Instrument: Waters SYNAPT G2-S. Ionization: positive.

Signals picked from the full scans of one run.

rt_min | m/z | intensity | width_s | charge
1.33 | 644.487 | 3.4e2 | 26 | -
1.33 | 313.156 | 3.1e2 | 15 | -
1.33 | 723.454 | 3.0e2 | 12 | -
1.33 | 570.447 | 2.8e2 | 31 | -
1.33 | 283.047 | 2.7e2 | 11 | -
1.35 | 253.223 | 4.2e2 | 22 | -
1.35 | 275.045 | 3.2e2 | 95 | -
1.35 | 707.131 | 3.1e2 | 10 | -
1.38 | 178.871 | 4.2e2 | 12 | -
1.38 | 413.264 | 3.5e2 | 9 | -
1.38 | 304.081 | 3.3e2 | 37 | -
1.38 | 373.115 | 3.1e2 | 20 | -
1.38 | 333.052 | 2.8e2 | 9 | -
1.40 | 539.154 | 4.6e2 | 22 | -
1.40 | 637.295 | 4.0e2 | 36 | -
1.40 | 665.574 | 3.5e2 | 29 | -
1.41 | 306.302 | 4.1e2 | 28 | -
1.41 | 407.331 | 3.7e2 | 34 | -
1.41 | 332.057 | 3.5e2 | 9 | -
1.41 | 100.955 | 3.1e2 | 8 | -
1.43 | 615.395 | 4.8e2 | 46 | -
1.43 | 346.342 | 4.1e2 | 39 | -
1.43 | 275.092 | 3.8e2 | 12 | -
1.43 | 361.085 | 3.8e2 | 15 | -
1.43 | 375.210 | 3.6e2 | 24 | -
1.43 | 124.963 | 2.9e2 | 33 | -
1.43 | 346.305 | 2.9e2 | 19 | -
1.45 | 361.066 | 4.7e2 | 56 | -
1.45 | 357.064 | 4.0e2 | 8 | -
1.45 | 261.128 | 3.6e2 | 16 | -
1.45 | 411.136 | 3.0e2 | 13 | -
1.45 | 227.107 | 2.8e2 | 15 | -
1.47 | 543.561 | 4.2e2 | 8 | -
1.47 | 523.593 | 3.7e2 | 24 | -
1.47 | 333.058 | 3.4e2 | 20 | -
1.48 | 407.185 | 4.7e2 | 27 | -
1.48 | 403.409 | 4.3e2 | 24 | -
1.48 | 639.270 | 3.7e2 | 22 | -
1.48 | 277.116 | 3.5e2 | 20 | -
1.48 | 214.250 | 3.4e2 | 7 | -
